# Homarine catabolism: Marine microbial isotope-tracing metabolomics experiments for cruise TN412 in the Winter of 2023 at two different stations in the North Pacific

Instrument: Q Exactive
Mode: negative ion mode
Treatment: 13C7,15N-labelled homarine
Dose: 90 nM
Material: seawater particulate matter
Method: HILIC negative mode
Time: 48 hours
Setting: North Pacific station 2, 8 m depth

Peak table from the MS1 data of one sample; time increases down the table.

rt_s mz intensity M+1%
562 158.035 4.7e4 -
563 224.876 4.8e4 -
563 85.040 3.9e4 -
564 158.072 6.4e4 -
565 308.676 1.4e5 -
566 302.683 3.3e5 -
566 76.987 3.1e5 -
566 180.841 2.2e5 -
566 252.884 1.8e5 -
566 158.046 1.2e5 -
566 213.089 1.1e5 -
566 95.060 8.8e4 -
566 196.062 7.0e4 -
566 348.732 6.7e4 -
566 204.089 6.6e4 -
566 103.029 4.3e4 -
567 96.976 1.5e5 -
567 146.054 9.5e4 -
567 200.823 8.0e4 -
567 213.088 7.3e4 -
567 230.105 6.8e4 -
567 226.947 6.1e4 -
568 375.605 4.3e5 -
568 61.017 3.0e5 -
568 306.678 3.0e5 -
568 134.071 2.2e5 -
568 156.942 1.9e5 -
568 298.686 1.8e5 -
568 179.057 1.0e5 -
568 201.089 6.9e4 -
569 107.037 1.1e5 -
569 92.032 1.1e5 -
569 61.027 9.5e4 -
569 238.994 8.1e4 -
569 148.062 7.4e4 -
569 112.039 6.4e4 -
570 178.844 2.2e5 -
570 265.922 9.9e4 -
570 118.910 9.7e4 -
570 63.999 8.2e4 -
570 162.840 7.9e4 -
570 156.997 7.1e4 -
570 263.924 7.1e4 -
570 267.920 6.0e4 -
570 151.039 5.5e4 -
571 96.911 2.5e5 -
571 98.024 2.1e5 -
571 254.882 1.7e5 -
571 284.733 1.6e5 -
571 151.025 1.0e5 -
572 286.731 1.4e5 -
572 80.902 1.1e5 -
572 120.908 9.8e4 -
572 117.020 9.1e4 -
572 110.024 7.9e4 -
572 117.045 7.4e4 -
572 84.044 7.1e4 -
572 176.082 6.8e4 -
572 115.050 4.3e4 -
573 160.842 1.8e5 -
573 158.844 8.7e4 -
573 301.683 8.4e4 -
573 386.642 8.2e4 -
573 388.640 8.1e4 -
574 294.689 3.2e5 -
574 61.998 1.3e5 -
574 80.877 1.3e5 -
574 224.875 5.4e4 -
575 304.681 4.2e5 -
575 61.017 3.3e5 -
575 95.979 2.0e5 -
575 158.008 1.7e5 -
575 300.685 1.2e5 -
575 78.881 1.2e5 -
575 78.954 7.8e4 -
575 200.058 6.3e4 -
576 157.123 7.4e4 -
577 305.680 6.7e4 -
578 94.913 2.2e5 -
578 84.044 7.1e4 -
578 93.045 6.8e4 -
579 169.098 8.3e4 -
579 61.037 5.2e4 -
579 61.010 4.7e4 -
580 124.051 3.5e5 -
580 188.939 3.1e5 -
580 228.932 3.1e5 -
580 180.958 2.4e5 -
580 96.056 2.1e5 -
580 108.056 1.8e5 -
580 190.073 1.4e5 -
580 110.043 1.4e5 -
580 135.067 1.3e5 -
580 164.082 1.0e5 -
580 303.681 8.5e4 -
580 115.050 6.5e4 -
580 147.056 5.8e4 -
580 222.765 5.7e4 -
580 97.040 2.1e5 -
580 119.060 1.8e5 -
580 213.089 1.2e5 -
580 94.040 7.2e4 -
580 122.071 7.0e4 -
580 119.048 6.8e4 -
580 132.039 4.9e4 -
580 103.029 4.4e4 -
580 256.237 3.9e4 -
582 165.894 7.1e4 -
583 114.055 1.1e5 -
583 165.041 4.1e4 -
583 134.960 4.0e4 -
584 61.004 7.7e4 -
585 163.896 6.8e4 -
585 71.013 4.6e4 -
585 128.034 4.2e4 -
586 162.067 3.3e5 -
586 111.055 3.2e5 -
586 138.066 2.8e5 -
586 116.024 2.4e5 -
586 188.094 1.0e5 -
586 203.093 1.0e5 -
586 139.050 9.0e4 -
586 127.050 8.5e4 -
586 282.085 7.7e4 -
586 61.027 7.3e4 -
586 154.061 5.3e4 -
586 224.094 4.8e4 -
586 378.874 4.7e4 -
586 125.071 4.2e4 -
587 94.029 1.3e5 -
587 177.041 5.9e4 -
587 93.028 5.2e4 -
587 201.089 5.0e4 -
587 180.077 4.8e4 -
587 160.070 4.8e4 -
587 226.073 4.5e4 -
587 101.035 4.0e4 -
587 131.061 4.0e4 -
588 75.993 1.7e5 -
588 61.036 8.8e4 -
588 418.866 3.9e4 -
589 206.937 4.6e4 -
589 400.869 3.9e4 -
590 91.021 1.6e5 -
590 137.054 5.6e4 -
590 164.057 4.5e4 -
590 96.019 4.3e4 -
591 246.930 1.5e5 -
591 182.955 4.3e4 -
591 77.968 4.0e4 -
592 68.024 5.5e4 -
593 99.055 5.6e4 -
593 149.082 4.6e4 -
593 103.998 4.5e4 -
593 118.004 4.4e4 -
594 100.003 5.9e4 -
594 172.976 3.9e4 -
594 116.928 1.0e5 -
594 98.035 9.7e4 -
594 312.902 8.2e4 -
594 172.957 7.1e4 -
594 96.984 4.3e4 -
595 95.024 3.7e5 -
595 177.078 2.5e5 -
595 255.100 8.1e4 -
595 304.921 5.0e4 -
595 124.059 4.9e4 -
596 76.990 1.7e5 -
596 222.915 4.5e4 -
597 414.164 1.0e5 -
597 230.105 6.4e4 -
597 238.949 5.4e4 -
597 352.895 5.2e4 -
597 79.956 4.5e4 -
598 95.975 4.6e4 -
600 214.081 1.3e5 -
601 227.105 4.2e4 -
602 152.995 7.1e4 -
602 156.997 6.7e4 -
603 111.019 1.7e5 -
603 165.078 1.2e5 -
603 66.017 5.2e4 -
603 185.046 3.9e4 -
604 189.078 2.6e5 -
604 133.059 1.7e5 -
604 108.039 1.1e5 -
604 132.983 1.1e5 -
604 79.029 1.1e5 -
604 112.039 8.2e4 -
604 180.926 8.2e4 -
604 84.027 8.1e4 -
604 141.066 8.0e4 -
604 126.030 7.4e4 -
604 211.074 6.8e4 -
604 241.085 5.8e4 -
604 223.074 5.7e4 -
604 115.014 5.4e4 -
604 87.019 4.8e4 -
604 160.070 4.3e4 -
605 216.780 6.4e4 -
605 61.027 5.5e4 -
605 214.783 5.5e4 -
606 121.059 5.5e4 -
606 149.054 5.4e4 -
606 207.088 5.0e4 -
606 164.057 4.9e4 -
606 137.071 4.8e4 -
606 96.044 4.8e4 -
606 176.065 4.5e4 -
606 93.019 4.0e4 -
607 137.046 8.4e4 -
608 61.001 4.3e5 -
608 95.024 4.1e5 -
608 197.808 2.5e5 -
608 195.811 1.5e5 -
608 76.003 1.4e5 -
608 199.805 1.3e5 -
608 136.877 1.3e5 -
608 134.054 6.4e4 -
608 164.065 5.8e4 -
608 85.003 5.3e4 -
608 187.073 5.1e4 -
608 180.066 4.7e4 -
608 198.892 4.5e4 -
608 122.054 4.4e4 -
608 180.077 4.4e4 -
608 168.077 4.0e4 -
608 162.030 4.0e4 -
609 160.051 1.9e5 -
609 253.093 1.9e5 -
609 160.062 1.1e5 -
609 191.093 9.9e4 -
609 113.035 9.8e4 -
609 198.924 6.1e4 -
609 172.051 5.7e4 -
609 289.070 5.4e4 -
609 132.039 4.4e4 -
609 167.836 4.2e4 -
609 226.945 4.0e4 -
610 61.017 3.7e5 -
610 134.894 3.7e5 -
610 170.833 2.8e5 -
610 125.035 2.4e5 -
610 135.055 1.4e5 -
610 138.874 1.4e5 -
610 114.019 1.2e5 -
610 115.029 7.9e4 -
610 205.073 7.5e4 -
610 110.024 7.5e4 -
610 191.057 6.9e4 -
610 199.062 6.9e4 -
610 85.040 6.0e4 -
610 119.946 5.6e4 -
610 134.864 5.0e4 -
610 182.047 4.8e4 -
610 144.019 4.2e4 -
611 69.008 3.1e5 -
611 108.019 2.9e5 -
611 74.024 2.3e5 -
611 67.029 2.2e5 -
611 111.019 1.8e5 -
611 137.035 1.6e5 -
611 120.019 1.4e5 -
611 152.046 1.3e5 -
611 96.008 1.3e5 -
611 140.046 1.2e5 -
611 135.030 1.2e5 -
611 185.083 1.2e5 -
611 73.016 1.2e5 -
611 104.024 1.1e5 -
611 151.062 8.3e4 -
611 159.031 7.1e4 -
611 237.089 7.0e4 -
611 156.041 6.5e4 -
611 123.030 5.6e4 -
611 232.084 5.3e4 -
611 201.089 5.2e4 -
611 135.019 5.0e4 -
611 227.105 4.7e4 -
611 115.050 4.4e4 -
611 118.004 4.1e4 -
612 175.062 3.2e5 -
612 186.078 3.1e5 -
612 116.024 2.3e5 -
612 187.062 2.0e5 -
612 173.083 2.0e5 18
612 146.035 1.7e5 -
612 168.836 1.5e5 -
612 216.089 1.3e5 -
612 156.056 1.3e5 -
612 162.078 1.1e5 -
612 174.078 1.0e5 -
612 158.072 1.0e5 -
612 95.060 9.3e4 -
612 193.073 7.4e4 -
612 239.105 6.3e4 -
612 119.048 5.6e4 -
612 158.055 5.4e4 -
612 149.083 4.8e4 -
612 197.083 4.4e4 -
612 141.030 4.4e4 -
612 219.089 4.3e4 -
612 252.100 4.0e4 -
613 89.013 2.2e5 -
613 133.040 1.8e5 -
613 173.046 1.6e5 -
613 172.830 1.3e5 -
613 201.078 1.3e5 -
613 213.089 1.2e5 -
613 228.089 1.2e5 -
613 174.067 1.1e5 -
613 166.062 1.1e5 -
613 204.089 1.1e5 -
613 210.078 1.0e5 -
613 214.082 8.1e4 -
613 243.100 6.8e4 -
613 229.084 5.8e4 -
613 176.057 5.8e4 -
613 187.098 5.7e4 -
613 242.105 5.3e4 -
613 149.035 4.8e4 -
613 135.894 4.5e4 -
613 93.019 4.2e4 -
613 103.029 4.1e4 -
613 215.094 4.1e4 -
613 214.109 3.9e4 -
613 131.061 3.9e4 -
614 136.891 1.4e5 -
614 132.867 5.8e4 -
614 215.033 5.8e4 -
614 146.046 4.9e4 -
615 162.838 1.4e5 -
615 182.929 1.3e5 -
615 160.841 1.2e5 -
615 174.828 6.7e4 -
615 140.872 6.1e4 -
616 98.024 2.4e5 -
616 84.019 1.6e5 -
616 184.062 1.1e5 -
616 76.958 1.1e5 -
616 186.043 7.6e4 -
616 195.044 6.3e4 -
616 185.046 5.1e4 -
616 226.074 4.4e4 -
617 244.083 1.6e5 -
617 183.067 1.2e5 -
617 107.037 1.2e5 -
617 147.030 8.3e4 -
617 178.062 7.6e4 -
617 184.927 4.9e4 -
617 174.025 4.2e4 -
618 200.094 1.3e5 -
618 155.036 7.7e4 -
618 101.023 5.6e4 -
618 218.105 4.7e4 -
618 150.918 4.2e4 -
619 158.908 7.4e4 -
619 97.003 5.6e4 -
619 123.067 5.2e4 -
619 101.035 4.8e4 -
619 169.833 4.3e4 -
619 214.945 3.9e4 -
620 96.044 4.7e4 -
620 74.961 2.4e5 -
620 95.979 1.2e5 -
620 212.948 6.6e4 -
621 110.925 3.5e5 -
621 159.905 1.7e5 -
621 172.841 5.5e4 -
622 61.017 3.5e5 -
622 174.839 8.7e4 -
622 306.762 5.6e4 -
622 66.017 4.3e4 -
624 152.883 1.5e5 -
624 176.836 5.7e4 -
624 170.881 5.6e4 -
624 136.880 4.5e4 -
625 210.931 8.0e4 -
625 330.919 5.0e4 -
626 61.017 2.2e5 -
626 268.801 9.6e4 -
626 257.939 4.6e4 -
627 208.934 2.1e5 -
627 312.909 6.4e4 -
627 176.082 4.9e4 -
627 158.055 4.4e4 -
627 177.041 3.9e4 -
628 121.029 8.9e4 -
628 270.798 7.0e4 -
628 188.879 6.7e4 -
628 266.804 6.3e4 -
628 117.045 6.1e4 -
628 135.883 5.4e4 -
628 172.957 4.3e4 -
631 246.807 7.5e4 -
631 188.847 6.1e4 -
631 304.765 4.2e4 -
632 190.844 4.0e4 -
632 286.912 5.2e4 -
633 76.987 3.9e5 -
